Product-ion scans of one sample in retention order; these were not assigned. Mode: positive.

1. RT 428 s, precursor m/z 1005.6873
> mz: 524.3687; ab: 100
> mz: 184.0726; ab: 78
> mz: 525.3732; ab: 30
> mz: 526.2893; ab: 14
> mz: 482.3235; ab: 8
> mz: 526.3757; ab: 6
> mz: 546.3499; ab: 6
> mz: 185.0729; ab: 4
> mz: 504.3071; ab: 3
> mz: 527.2791; ab: 2
> mz: 506.3500; ab: 2
> mz: 527.3702; ab: 2

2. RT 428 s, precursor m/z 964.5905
> mz: 482.3224; ab: 100
> mz: 341.3032; ab: 34
> mz: 483.3253; ab: 28
> mz: 464.3131; ab: 21
> mz: 546.3522; ab: 11
> mz: 342.3059; ab: 8
> mz: 465.3159; ab: 6
> mz: 421.2732; ab: 4
> mz: 484.3263; ab: 4
> mz: 547.3547; ab: 4
> mz: 216.0620; ab: 3
> mz: 310.3076; ab: 3
> mz: 487.2758; ab: 2

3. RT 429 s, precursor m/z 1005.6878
> mz: 524.3702; ab: 100
> mz: 184.0730; ab: 65
> mz: 525.3713; ab: 32
> mz: 526.2845; ab: 13
> mz: 482.3219; ab: 7
> mz: 546.3514; ab: 6
> mz: 526.3817; ab: 5
> mz: 185.0764; ab: 3
> mz: 527.2964; ab: 3
> mz: 341.3108; ab: 3
> mz: 483.3250; ab: 3
> mz: 504.3053; ab: 2
> mz: 506.3612; ab: 2

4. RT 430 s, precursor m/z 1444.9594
> mz: 482.3225; ab: 100
> mz: 483.3252; ab: 26
> mz: 963.6370; ab: 17
> mz: 964.6470; ab: 9
> mz: 484.3299; ab: 6
> mz: 504.3015; ab: 5
> mz: 965.6523; ab: 3
> mz: 464.3088; ab: 3
> mz: 546.3476; ab: 2

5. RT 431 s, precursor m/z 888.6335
> mz: 482.3224; ab: 100
> mz: 341.3017; ab: 51
> mz: 483.3258; ab: 31
> mz: 464.3109; ab: 21
> mz: 342.3069; ab: 18
> mz: 546.3483; ab: 14
> mz: 421.2724; ab: 8
> mz: 216.0628; ab: 7
> mz: 484.3347; ab: 6
> mz: 504.3041; ab: 5
> mz: 465.3048; ab: 5
> mz: 487.2714; ab: 4
> mz: 547.3286; ab: 4
> mz: 405.2354; ab: 4

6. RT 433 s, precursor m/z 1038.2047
> mz: 546.3535; ab: 100
> mz: 524.3693; ab: 83
> mz: 525.3754; ab: 51
> mz: 547.3564; ab: 28
> mz: 526.3879; ab: 5
> mz: 548.3619; ab: 4
> mz: 549.3642; ab: 4
> mz: 1028.6519; ab: 3
> mz: 423.2779; ab: 3
> mz: 572.3698; ab: 3
> mz: 506.3716; ab: 3
> mz: 1027.6691; ab: 3
> mz: 470.3102; ab: 2

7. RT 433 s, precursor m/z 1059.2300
> mz: 524.3693; ab: 100
> mz: 546.3510; ab: 58
> mz: 1047.7323; ab: 39
> mz: 525.3659; ab: 37
> mz: 547.3558; ab: 28
> mz: 1048.7332; ab: 23
> mz: 1049.7532; ab: 10
> mz: 526.3770; ab: 8
> mz: 104.1079; ab: 5
> mz: 548.3659; ab: 4
> mz: 627.4592; ab: 3
> mz: 547.2946; ab: 3
> mz: 546.2921; ab: 3
> mz: 574.4030; ab: 3

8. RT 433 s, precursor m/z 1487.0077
> mz: 524.3698; ab: 100
> mz: 525.3726; ab: 24
> mz: 546.3495; ab: 11
> mz: 524.3008; ab: 6
> mz: 1047.7478; ab: 6
> mz: 104.1075; ab: 4
> mz: 1070.7087; ab: 4
> mz: 1069.6793; ab: 4
> mz: 526.3684; ab: 3
> mz: 547.3615; ab: 3
> mz: 1005.6793; ab: 3
> mz: 1008.7144; ab: 2
> mz: 525.4728; ab: 2
> mz: 1006.6915; ab: 2

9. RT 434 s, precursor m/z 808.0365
> mz: 546.3484; ab: 100
> mz: 547.3541; ab: 31
> mz: 104.1083; ab: 17
> mz: 184.0714; ab: 10
> mz: 487.2782; ab: 8
> mz: 548.3608; ab: 7
> mz: 524.3663; ab: 5
> mz: 488.2872; ab: 3
> mz: 105.1087; ab: 2

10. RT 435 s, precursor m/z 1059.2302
> mz: 524.3658; ab: 100
> mz: 546.3511; ab: 69
> mz: 547.3519; ab: 33
> mz: 1047.7301; ab: 27
> mz: 525.3688; ab: 22
> mz: 104.1089; ab: 17
> mz: 1048.7504; ab: 14
> mz: 1049.7458; ab: 7
> mz: 548.3573; ab: 6
> mz: 524.3016; ab: 6
> mz: 1047.6378; ab: 5
> mz: 575.3954; ab: 4
> mz: 1049.6620; ab: 3
> mz: 1050.7621; ab: 3

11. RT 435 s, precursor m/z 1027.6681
> mz: 546.3506; ab: 100
> mz: 524.3692; ab: 32
> mz: 547.3503; ab: 23
> mz: 104.1081; ab: 11
> mz: 487.2714; ab: 6
> mz: 184.0699; ab: 5
> mz: 525.3773; ab: 4
> mz: 548.3511; ab: 3
> mz: 506.3671; ab: 2

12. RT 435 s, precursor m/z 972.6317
> mz: 524.3670; ab: 100
> mz: 525.3708; ab: 27
> mz: 184.0725; ab: 11
> mz: 104.1089; ab: 8
> mz: 546.3493; ab: 6
> mz: 526.3707; ab: 4
> mz: 547.3561; ab: 2

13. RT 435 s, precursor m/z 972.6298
> mz: 524.3691; ab: 100
> mz: 525.3721; ab: 29
> mz: 184.0720; ab: 14
> mz: 104.1084; ab: 8
> mz: 546.3486; ab: 8
> mz: 526.3740; ab: 4
> mz: 547.3553; ab: 3

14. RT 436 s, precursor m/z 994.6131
> mz: 546.3505; ab: 100
> mz: 547.3521; ab: 30
> mz: 104.1082; ab: 14
> mz: 524.3623; ab: 9
> mz: 487.2778; ab: 8
> mz: 548.3547; ab: 5
> mz: 525.3724; ab: 4
> mz: 548.2923; ab: 3
> mz: 105.1089; ab: 2

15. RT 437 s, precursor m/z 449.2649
> mz: 113.0010; ab: 100
> mz: 169.0257; ab: 51
> mz: 337.2716; ab: 35
> mz: 109.0989; ab: 15
> mz: 95.0874; ab: 10
> mz: 121.1000; ab: 9
> mz: 91.0560; ab: 9
> mz: 338.2790; ab: 8
> mz: 170.0403; ab: 5
> mz: 263.2314; ab: 5
> mz: 170.0257; ab: 5
> mz: 161.1318; ab: 4
> mz: 191.1081; ab: 4
> mz: 85.0317; ab: 4

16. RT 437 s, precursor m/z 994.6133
> mz: 546.3499; ab: 100
> mz: 547.3527; ab: 24
> mz: 524.3649; ab: 17
> mz: 104.1080; ab: 10
> mz: 487.2781; ab: 9
> mz: 525.3748; ab: 7
> mz: 548.3597; ab: 7
> mz: 488.2762; ab: 3
> mz: 482.3119; ab: 2
> mz: 184.0723; ab: 2
> mz: 549.3585; ab: 2

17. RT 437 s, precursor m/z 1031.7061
> mz: 524.3652; ab: 100
> mz: 546.3497; ab: 68
> mz: 104.1075; ab: 38
> mz: 547.3517; ab: 26
> mz: 525.3694; ab: 25
> mz: 184.0740; ab: 13
> mz: 487.2771; ab: 7
> mz: 526.3655; ab: 5
> mz: 504.2883; ab: 4
> mz: 468.3398; ab: 3
> mz: 341.2970; ab: 3
> mz: 761.2589; ab: 3
> mz: 299.1382; ab: 3
> mz: 380.0025; ab: 3

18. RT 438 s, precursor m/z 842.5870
> mz: 546.3519; ab: 100
> mz: 487.2787; ab: 33
> mz: 547.3518; ab: 28
> mz: 104.1081; ab: 19
> mz: 488.2763; ab: 7
> mz: 548.3615; ab: 6

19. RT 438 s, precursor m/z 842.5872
> mz: 546.3532; ab: 100
> mz: 104.1075; ab: 25
> mz: 487.2810; ab: 21
> mz: 547.3510; ab: 20
> mz: 488.2805; ab: 5
> mz: 546.2886; ab: 4
> mz: 548.3548; ab: 4
> mz: 489.2866; ab: 3
> mz: 86.0923; ab: 2

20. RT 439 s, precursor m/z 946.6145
> mz: 546.3525; ab: 100
> mz: 547.3535; ab: 39
> mz: 104.1083; ab: 29
> mz: 524.3727; ab: 15
> mz: 572.3709; ab: 12
> mz: 487.2729; ab: 10
> mz: 525.3679; ab: 8
> mz: 184.0730; ab: 7
> mz: 488.2774; ab: 6
> mz: 471.2378; ab: 6
> mz: 179.0694; ab: 6
> mz: 502.2928; ab: 5
> mz: 483.3321; ab: 5
> mz: 209.2361; ab: 5

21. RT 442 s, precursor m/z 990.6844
> mz: 546.3510; ab: 100
> mz: 524.3676; ab: 55
> mz: 547.3552; ab: 23
> mz: 466.3250; ab: 18
> mz: 525.3784; ab: 17
> mz: 487.2794; ab: 15
> mz: 526.3111; ab: 13
> mz: 550.3812; ab: 12
> mz: 104.1079; ab: 11
> mz: 467.3260; ab: 11
> mz: 184.0739; ab: 10
> mz: 572.3732; ab: 8
> mz: 573.3650; ab: 6
> mz: 549.3001; ab: 5

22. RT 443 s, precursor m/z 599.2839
> mz: 313.1543; ab: 100
> mz: 184.0732; ab: 39
> mz: 314.1545; ab: 18
> mz: 104.1072; ab: 14
> mz: 341.3065; ab: 4
> mz: 185.0735; ab: 4
> mz: 299.1434; ab: 3
> mz: 285.1512; ab: 3
> mz: 346.2716; ab: 3
> mz: 125.0020; ab: 3
> mz: 298.1259; ab: 3
> mz: 86.0958; ab: 3
> mz: 187.0905; ab: 2
> mz: 480.2654; ab: 2

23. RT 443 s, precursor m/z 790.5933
> mz: 467.3111; ab: 100
> mz: 184.0723; ab: 32
> mz: 468.3151; ab: 27
> mz: 466.3062; ab: 7
> mz: 346.2626; ab: 5
> mz: 185.0769; ab: 4
> mz: 469.3234; ab: 4
> mz: 337.2750; ab: 3
> mz: 471.2510; ab: 3

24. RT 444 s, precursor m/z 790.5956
> mz: 467.3107; ab: 100
> mz: 184.0736; ab: 63
> mz: 468.3141; ab: 28
> mz: 185.0730; ab: 15
> mz: 346.2719; ab: 13
> mz: 467.2501; ab: 7
> mz: 471.2433; ab: 6
> mz: 347.2710; ab: 5
> mz: 130.0451; ab: 5
> mz: 189.1266; ab: 4
> mz: 466.3318; ab: 4
> mz: 469.3115; ab: 4
> mz: 605.5678; ab: 4
> mz: 466.3021; ab: 4

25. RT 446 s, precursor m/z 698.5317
> mz: 346.2693; ab: 100
> mz: 347.2732; ab: 24
> mz: 375.2484; ab: 20
> mz: 376.2469; ab: 2

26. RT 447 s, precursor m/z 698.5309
> mz: 346.2687; ab: 100
> mz: 347.2734; ab: 28
> mz: 375.2454; ab: 24
> mz: 376.2565; ab: 5
> mz: 348.2794; ab: 4
> mz: 377.2554; ab: 4
> mz: 289.0536; ab: 3
> mz: 347.2202; ab: 3
> mz: 173.0974; ab: 2
> mz: 237.1168; ab: 2
> mz: 339.1331; ab: 2

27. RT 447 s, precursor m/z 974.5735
> mz: 341.3034; ab: 100
> mz: 526.3073; ab: 79
> mz: 421.2736; ab: 44
> mz: 508.2955; ab: 22
> mz: 106.0500; ab: 21
> mz: 342.3061; ab: 19
> mz: 524.3726; ab: 16
> mz: 422.2754; ab: 14
> mz: 527.3157; ab: 11
> mz: 509.3023; ab: 10
> mz: 526.2611; ab: 10
> mz: 355.2942; ab: 9
> mz: 511.2178; ab: 7
> mz: 525.3865; ab: 7

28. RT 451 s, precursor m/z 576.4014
> mz: 184.0726; ab: 100
> mz: 104.1087; ab: 21
> mz: 185.0760; ab: 10
> mz: 576.4083; ab: 9
> mz: 136.0753; ab: 4
> mz: 125.0022; ab: 4
> mz: 251.1239; ab: 3
> mz: 240.0907; ab: 3
> mz: 258.1062; ab: 3
> mz: 259.1098; ab: 3
> mz: 279.1145; ab: 3
> mz: 240.0036; ab: 3
> mz: 499.3120; ab: 3
> mz: 222.1037; ab: 2

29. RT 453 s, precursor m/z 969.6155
> mz: 341.3049; ab: 100
> mz: 526.3093; ab: 61
> mz: 508.3009; ab: 37
> mz: 421.2717; ab: 36
> mz: 527.3149; ab: 19
> mz: 354.3055; ab: 19
> mz: 106.0480; ab: 17
> mz: 88.0411; ab: 15
> mz: 422.2609; ab: 13
> mz: 342.3015; ab: 9
> mz: 242.0460; ab: 7
> mz: 509.3254; ab: 7
> mz: 267.2709; ab: 6
> mz: 524.3556; ab: 6

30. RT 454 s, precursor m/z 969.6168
> mz: 341.3034; ab: 100
> mz: 526.3143; ab: 49
> mz: 421.2669; ab: 42
> mz: 342.3044; ab: 25
> mz: 508.3091; ab: 23
> mz: 155.0103; ab: 22
> mz: 88.0410; ab: 18
> mz: 106.0527; ab: 17
> mz: 527.3132; ab: 16
> mz: 524.3683; ab: 16
> mz: 509.3000; ab: 15
> mz: 422.2670; ab: 15
> mz: 353.1618; ab: 9
> mz: 184.0720; ab: 9

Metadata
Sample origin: Mus musculus
Mass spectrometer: maXis 4G
Study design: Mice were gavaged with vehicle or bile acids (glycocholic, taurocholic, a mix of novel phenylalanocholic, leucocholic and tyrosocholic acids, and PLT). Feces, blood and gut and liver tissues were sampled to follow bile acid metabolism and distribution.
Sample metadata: treatment: glycocholic acid gavage; extract: methanol-water (7:3); material: ileum
Study: Bile acids gavage experiment
